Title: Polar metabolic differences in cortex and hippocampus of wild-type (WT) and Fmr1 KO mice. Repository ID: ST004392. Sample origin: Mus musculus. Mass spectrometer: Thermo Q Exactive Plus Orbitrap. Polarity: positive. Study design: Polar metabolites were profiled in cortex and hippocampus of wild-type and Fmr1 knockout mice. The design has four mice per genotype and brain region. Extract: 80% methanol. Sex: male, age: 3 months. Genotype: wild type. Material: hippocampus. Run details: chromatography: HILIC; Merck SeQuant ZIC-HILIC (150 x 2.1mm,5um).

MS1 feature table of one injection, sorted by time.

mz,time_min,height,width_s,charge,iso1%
662.571,1.46,1.1e5,16,-,-
614.385,1.46,1.0e5,14,-,-
488.394,1.46,1.0e5,12,-,-
544.457,1.46,9.7e4,14,-,-
518.311,1.46,9.0e4,10,-,-
368.352,1.46,8.8e4,14,-,-
808.665,1.46,8.2e4,13,-,-
718.538,1.46,7.7e4,19,-,-
297.082,1.46,6.7e4,10,-,-
584.394,1.46,6.4e4,7,-,-
706.537,1.48,5.6e5,13,1,37
298.310,1.48,5.6e5,24,1,23
768.553,1.48,5.0e5,19,1,54
786.600,1.48,4.1e5,20,1,52
480.514,1.48,3.8e5,16,-,-
758.569,1.48,3.6e5,13,1,53
326.341,1.48,3.1e5,14,1,28
808.583,1.48,3.0e5,10,1,62
470.435,1.48,2.9e5,14,1,32
452.482,1.48,2.7e5,16,1,28
340.357,1.48,2.2e5,14,-,-
509.548,1.48,2.2e5,22,-,-
752.558,1.48,1.7e5,17,1,51
494.529,1.48,1.4e5,20,-,-
499.268,1.48,1.2e5,13,-,-
658.411,1.48,1.2e5,11,-,-
724.527,1.48,1.1e5,12,-,-
314.269,1.48,1.0e5,26,-,-
628.194,1.48,9.6e4,12,-,-
592.372,1.48,9.3e4,20,-,-
967.529,1.48,8.8e4,9,-,-
746.569,1.48,8.4e4,20,-,-
740.521,1.48,6.5e4,7,-,-
438.467,1.48,6.4e4,9,-,-
773.945,1.51,5.5e5,10,2,79
729.589,1.51,3.7e5,10,1,42
703.574,1.51,3.4e5,16,1,43
834.599,1.51,1.9e5,11,1,50
940.497,1.51,1.7e5,10,2,83
984.556,1.51,1.3e5,10,-,-
368.144,1.51,1.3e5,26,-,-
692.918,1.51,1.1e5,13,2,82
610.335,1.51,1.1e5,27,-,-
694.465,1.51,8.6e4,9,-,-
773.438,1.51,8.1e4,6,-,-
125.000,1.51,6.2e4,9,-,-
424.363,1.51,4.7e4,10,-,-
421.317,1.53,5.1e5,32,1,24
184.073,1.53,5.0e5,36,-,-
699.245,1.53,4.1e5,9,1,31
666.433,1.53,1.4e5,30,1,42
801.663,1.53,1.4e5,24,-,-
764.939,1.53,7.3e4,10,2,104
788.615,1.56,5.2e5,34,-,-
81.618,1.56,2.2e5,16,-,-
746.605,1.56,1.2e5,23,-,-
81.289,1.56,1.1e5,30,-,-
84.620,1.56,9.7e4,16,-,-
81.730,1.56,8.9e4,16,-,-
702.542,1.58,9.6e4,16,-,-
593.328,1.58,8.8e4,19,-,-
790.621,1.58,8.1e4,24,-,-
411.287,1.58,7.5e4,22,-,-
794.561,1.58,6.5e4,9,-,-
508.545,1.60,5.0e5,20,-,-
522.561,1.60,2.5e5,20,1,41
270.279,1.60,2.4e5,29,-,-
369.351,1.60,1.4e5,23,-,-
828.691,1.60,1.1e5,32,1,51
756.633,1.60,7.9e4,23,-,-
819.287,1.60,7.8e4,6,-,-
417.336,1.60,7.2e4,9,-,-
536.576,1.63,3.2e5,24,1,43
73.137,1.63,2.2e5,11,-,-
73.024,1.63,1.6e5,11,-,-
281.247,1.63,1.5e5,20,-,-
550.592,1.63,1.5e5,24,-,-
546.524,1.63,1.4e5,24,-,-
928.006,1.63,1.2e5,10,2,73
872.643,1.63,1.0e5,20,-,-
179.034,1.63,8.7e4,19,-,-
936.517,1.63,8.0e4,7,-,-
283.263,1.63,7.3e4,16,-,-
527.317,1.63,7.3e4,20,-,-
466.498,1.63,6.8e4,16,-,-
336.326,1.63,6.4e4,14,-,-
164.307,1.63,6.2e4,6,-,-
276.097,1.63,6.2e4,13,-,-
385.306,1.63,5.7e4,14,-,-
204.087,1.65,3.7e5,24,-,-
186.076,1.65,2.9e5,21,-,-
789.619,1.65,2.5e5,34,-,-
729.607,1.65,2.2e5,11,-,-
592.324,1.65,2.2e5,34,-,-
918.485,1.65,1.9e5,19,2,126
891.659,1.65,1.1e5,23,-,-
415.211,1.65,1.1e5,19,-,-
196.060,1.65,9.2e4,17,-,-
594.582,1.65,8.9e4,13,-,-
348.201,1.65,8.3e4,20,-,-
168.065,1.65,7.5e4,10,-,-
215.055,1.65,6.7e4,9,-,-
256.263,1.68,2.8e5,36,-,-
144.065,1.68,2.4e5,23,-,-
303.231,1.68,1.6e5,14,-,-
860.313,1.68,1.5e5,11,-,-
282.279,1.68,1.1e5,40,-,-
167.034,1.68,1.0e5,16,-,-
214.071,1.68,7.7e4,16,-,-
150.055,1.68,5.8e4,10,-,-
933.507,1.70,2.6e5,27,2,107
300.253,1.70,2.1e5,30,-,-
297.242,1.70,2.0e5,19,-,-
603.293,1.70,1.8e5,26,-,-
910.486,1.70,1.6e5,20,2,122
102.221,1.70,9.8e4,16,-,-
265.179,1.70,9.6e4,17,-,-
937.021,1.70,8.5e4,9,-,-
268.227,1.70,7.0e4,7,-,-
98.060,1.70,6.9e4,11,-,-
232.081,1.70,6.9e4,11,-,-
80.050,1.70,5.2e4,13,-,-
570.282,1.72,5.7e5,26,1,29
601.334,1.72,3.1e5,30,1,26
526.314,1.72,3.1e5,30,-,-
286.237,1.72,2.9e5,32,-,-
345.274,1.72,2.0e5,13,-,-
191.179,1.72,1.9e5,26,-,-
253.216,1.72,1.7e5,20,-,-
295.226,1.72,1.6e5,20,-,-
567.376,1.72,1.4e5,26,-,-
332.279,1.72,1.3e5,23,-,-
576.571,1.72,1.3e5,21,-,-
502.293,1.72,1.2e5,19,-,-
299.258,1.72,1.2e5,16,-,-
267.195,1.72,1.2e5,19,-,-
271.226,1.72,1.1e5,17,-,-
376.305,1.72,1.1e5,23,-,-
335.185,1.72,1.0e5,20,-,-
102.165,1.72,9.0e4,14,-,-
235.205,1.72,8.5e4,16,-,-
361.273,1.75,5.1e5,24,1,29
272.258,1.75,5.0e5,24,1,20
530.529,1.75,4.6e5,16,1,43
482.324,1.75,3.2e5,27,1,26
304.175,1.75,2.5e5,19,-,-
621.303,1.75,2.2e5,23,1,29
454.292,1.75,2.0e5,24,-,-
271.154,1.75,1.8e5,22,-,-
279.232,1.75,1.8e5,17,-,-
242.248,1.75,1.6e5,34,-,-
159.065,1.75,1.5e5,14,-,-
236.113,1.75,1.4e5,13,-,-
251.200,1.75,1.1e5,27,-,-
237.185,1.75,9.4e4,22,-,-
438.297,1.75,8.7e4,26,-,-
610.371,1.75,8.7e4,23,-,-
211.169,1.75,8.6e4,17,-,-
277.216,1.75,8.3e4,19,-,-
209.190,1.75,7.9e4,19,-,-
480.308,1.75,7.7e4,17,-,-
298.274,1.75,7.6e4,20,-,-
328.160,1.75,7.5e4,9,-,-
254.248,1.75,7.1e4,32,-,-
376.234,1.75,7.1e4,11,-,-
249.185,1.75,7.0e4,14,-,-
764.605,1.75,6.8e4,17,-,-
147.065,1.75,6.8e4,13,-,-
233.190,1.75,6.6e4,14,-,-
269.138,1.75,6.4e4,9,-,-
135.117,1.77,2.0e5,30,-,-
326.163,1.77,1.8e5,22,-,-
209.154,1.77,1.6e5,22,-,-
596.355,1.77,1.2e5,24,-,-
356.254,1.77,1.2e5,19,-,-
526.293,1.77,1.1e5,27,-,-
288.180,1.77,9.6e4,11,-,-
117.070,1.77,8.4e4,29,-,-
316.285,1.77,8.3e4,27,-,-
573.304,1.77,7.8e4,13,-,-
311.221,1.77,6.6e4,10,-,-
178.036,1.77,6.1e4,17,-,-
604.296,1.77,6.1e4,11,-,-
299.200,1.80,4.3e5,14,1,22
352.248,1.80,3.2e5,11,-,-
240.232,1.80,3.1e5,39,-,-
244.227,1.80,3.0e5,22,-,-
214.216,1.80,3.0e5,19,-,-
195.102,1.80,2.7e5,19,-,-
230.248,1.80,2.4e5,27,-,-
237.148,1.80,2.0e5,17,-,-
258.116,1.80,1.8e5,13,-,-
151.112,1.80,1.5e5,24,-,-
151.148,1.80,1.5e5,14,-,-
400.342,1.80,1.4e5,26,-,-
320.207,1.80,1.4e5,16,-,-
251.164,1.80,1.4e5,22,-,-
179.143,1.80,1.3e5,24,-,-
524.298,1.80,1.2e5,23,-,-
221.153,1.80,1.2e5,19,-,-
161.096,1.80,1.1e5,35,-,-
193.159,1.80,1.0e5,23,-,-
285.170,1.80,1.0e5,12,-,-
286.958,1.80,9.6e4,11,-,-
269.174,1.80,9.5e4,22,-,-
537.366,1.80,9.2e4,24,-,-
300.217,1.80,9.2e4,9,-,-
332.207,1.80,9.0e4,10,-,-
249.148,1.80,8.5e4,27,-,-
295.190,1.80,7.8e4,13,-,-
239.128,1.80,7.8e4,20,-,-
466.329,1.80,6.4e4,13,-,-
302.196,1.80,5.6e4,10,-,-
195.138,1.82,3.9e5,16,-,-
272.185,1.82,3.7e5,10,-,-
174.131,1.82,3.1e5,12,-,-
233.153,1.82,2.4e5,13,-,-
272.222,1.82,2.1e5,16,-,-
544.339,1.82,2.0e5,30,1,36
193.122,1.82,2.0e5,27,-,-
494.324,1.82,1.9e5,22,-,-
555.293,1.82,1.7e5,26,-,-
191.143,1.82,1.7e5,20,-,-
219.138,1.82,1.4e5,19,-,-
247.133,1.82,1.4e5,14,-,-
256.227,1.82,1.4e5,24,-,-
163.075,1.82,1.3e5,20,-,-
265.143,1.82,1.3e5,20,-,-
520.314,1.82,1.2e5,10,-,-
239.164,1.82,1.2e5,16,-,-
331.205,1.82,1.1e5,9,-,-
223.133,1.82,1.1e5,23,-,-
225.148,1.82,1.1e5,20,-,-
197.154,1.82,1.1e5,16,-,-
175.148,1.82,9.7e4,22,-,-
192.138,1.82,8.5e4,13,-,-
581.308,1.82,7.8e4,17,-,-
300.290,1.82,7.4e4,29,-,-
92.037,1.84,4.5e5,78,-,-
254.211,1.84,2.4e5,12,-,-
116.053,1.84,2.0e5,13,-,-
408.162,1.84,1.9e5,12,-,-
211.133,1.84,1.8e5,24,-,-
398.290,1.84,1.7e5,13,-,-
167.070,1.84,1.6e5,17,-,-
127.076,1.84,1.5e5,20,-,-
165.127,1.84,1.2e5,23,-,-
217.107,1.84,1.1e5,14,-,-
161.132,1.84,1.0e5,26,-,-
167.143,1.84,1.0e5,16,-,-
159.117,1.84,9.1e4,17,-,-
253.143,1.84,8.6e4,24,-,-
351.217,1.84,7.6e4,17,-,-
203.143,1.84,6.8e4,16,-,-
277.200,1.84,6.2e4,29,-,-
288.253,1.87,4.7e5,19,1,20
109.101,1.87,4.4e5,24,-,-
135.080,1.87,4.1e5,85,-,-
121.101,1.87,3.6e5,23,-,-
111.081,1.87,3.5e5,22,-,-
137.096,1.87,2.5e5,20,-,-
235.133,1.87,2.3e5,20,-,-
149.060,1.87,2.2e5,13,-,-
123.117,1.87,2.2e5,23,-,-
205.122,1.87,2.2e5,14,-,-
153.091,1.87,2.0e5,24,-,-
107.086,1.87,1.9e5,24,-,-
125.096,1.87,1.9e5,23,-,-
167.107,1.87,1.8e5,24,-,-
99.081,1.87,1.8e5,19,-,-
177.127,1.87,1.6e5,22,-,-
336.201,1.87,1.6e5,13,-,-
251.185,1.87,1.3e5,10,-,-
147.117,1.87,1.2e5,23,-,-
371.326,1.87,1.2e5,16,-,-
85.065,1.87,1.2e5,14,-,-
223.169,1.87,1.1e5,26,-,-
309.228,1.87,1.1e5,11,-,-
243.170,1.87,1.1e5,12,-,-
169.122,1.87,1.1e5,16,-,-
219.174,1.87,1.1e5,47,-,-
214.180,1.87,9.9e4,23,-,-
520.338,1.87,8.7e4,19,-,-
284.961,1.87,8.7e4,19,-,-
333.206,1.87,8.5e4,17,-,-
129.091,1.87,8.4e4,12,-,-
267.159,1.87,8.2e4,23,-,-
318.191,1.87,7.3e4,14,-,-
101.060,1.89,2.8e5,22,-,-
99.044,1.89,2.5e5,19,-,-
155.107,1.89,2.1e5,17,-,-
179.107,1.89,2.1e5,22,-,-
172.112,1.89,1.9e5,13,-,-
204.105,1.89,1.9e5,9,-,-
165.091,1.89,1.8e5,23,-,-
181.122,1.89,1.7e5,23,-,-
281.196,1.89,1.7e5,10,-,-
468.308,1.89,1.6e5,19,-,-
131.070,1.89,1.5e5,14,-,-
261.127,1.89,1.4e5,6,-,-
201.127,1.89,1.4e5,22,-,-
240.196,1.89,1.2e5,9,-,-
185.117,1.89,1.1e5,19,-,-
217.122,1.89,1.0e5,17,-,-
235.169,1.89,1.0e5,23,-,-
262.165,1.89,9.4e4,13,-,-
157.086,1.89,9.4e4,22,-,-
226.216,1.89,9.2e4,14,-,-
441.344,1.89,8.7e4,12,-,-
241.143,1.89,8.5e4,14,-,-
83.086,1.89,8.2e4,30,-,-
292.175,1.89,7.7e4,9,-,-
215.128,1.89,7.7e4,16,-,-
759.637,1.89,7.6e4,30,-,-
127.112,1.89,7.6e4,12,-,-
102.128,1.89,7.2e4,12,-,-
95.086,1.92,4.3e5,22,-,-
228.196,1.92,4.0e5,22,-,-
115.076,1.92,3.5e5,20,-,-
169.086,1.92,3.3e5,16,-,-
118.065,1.92,2.8e5,27,-,-
103.956,1.92,2.4e5,26,-,-
370.295,1.92,2.0e5,19,-,-
396.801,1.92,1.8e5,14,-,-
139.075,1.92,1.7e5,20,-,-
372.310,1.92,1.7e5,19,-,-
105.070,1.92,1.5e5,30,-,-
172.170,1.92,1.5e5,19,-,-
149.132,1.92,1.4e5,24,-,-
311.206,1.92,1.4e5,12,-,-
105.954,1.92,1.4e5,20,-,-
200.165,1.92,1.3e5,17,-,-
237.170,1.92,1.2e5,10,-,-
476.307,1.92,1.1e5,13,-,-
241.180,1.92,9.3e4,13,-,-
83.050,1.92,8.9e4,74,-,-
258.207,1.92,8.3e4,19,-,-
175.112,1.92,8.1e4,14,-,-
221.117,1.92,7.6e4,22,-,-
96.081,1.92,6.9e4,9,-,-
337.237,1.94,3.0e5,14,-,-
141.091,1.94,2.7e5,20,-,-
107.049,1.94,2.4e5,26,-,-
109.065,1.94,1.9e5,19,-,-
330.227,1.94,1.7e5,10,-,-
328.233,1.94,1.4e5,10,-,-
216.196,1.94,1.3e5,13,-,-
125.060,1.94,1.2e5,20,-,-
213.148,1.94,1.2e5,19,-,-
153.127,1.94,1.1e5,24,-,-
230.211,1.94,1.1e5,16,-,-
207.138,1.94,1.1e5,23,-,-
183.138,1.94,9.8e4,17,-,-
265.216,1.94,8.7e4,12,-,-
89.079,1.94,8.7e4,10,-,-
191.107,1.94,8.1e4,22,-,-
324.202,1.94,7.8e4,7,-,-
316.265,1.94,7.5e4,6,-,-
203.107,1.94,7.1e4,14,-,-
343.295,1.96,5.3e5,13,1,20
319.227,1.96,4.4e5,12,1,26
267.180,1.96,4.2e5,9,-,-
344.279,1.96,3.9e5,13,-,-
301.216,1.96,3.2e5,13,-,-
328.259,1.96,2.4e5,12,-,-
274.274,1.96,2.3e5,17,-,-
432.280,1.96,1.7e5,13,-,-
423.288,1.96,1.7e5,12,-,-
81.070,1.96,1.7e5,26,-,-
163.148,1.96,1.6e5,13,-,-
93.070,1.96,1.3e5,23,-,-
352.233,1.96,1.2e5,9,-,-
303.173,1.96,1.2e5,7,-,-
137.133,1.96,1.2e5,26,-,-
212.091,1.96,1.1e5,10,-,-
229.143,1.96,1.1e5,19,-,-
197.117,1.96,1.0e5,25,-,-
151.075,1.96,8.2e4,32,-,-
698.289,1.96,5.9e4,6,-,-
223.154,1.99,5.0e5,7,-,-
198.185,1.99,4.5e5,10,-,-
156.138,1.99,3.7e5,13,-,-
180.175,1.99,3.4e5,9,-,-
208.170,1.99,3.0e5,9,-,-
388.254,1.99,2.8e5,10,-,-
257.222,1.99,2.7e5,12,-,-
279.170,1.99,2.5e5,9,-,-
684.273,1.99,2.2e5,10,-,-
139.112,1.99,2.1e5,22,-,-
183.102,1.99,2.1e5,22,-,-
172.133,1.99,2.1e5,23,-,-
679.511,1.99,2.0e5,13,1,49
316.248,1.99,1.5e5,12,-,-
181.159,1.99,1.4e5,17,-,-
314.217,1.99,1.3e5,7,-,-
297.191,1.99,1.2e5,6,-,-
227.164,1.99,1.2e5,14,-,-
304.248,1.99,1.2e5,10,-,-
305.153,1.99,1.1e5,6,-,-
397.303,1.99,9.8e4,10,-,-
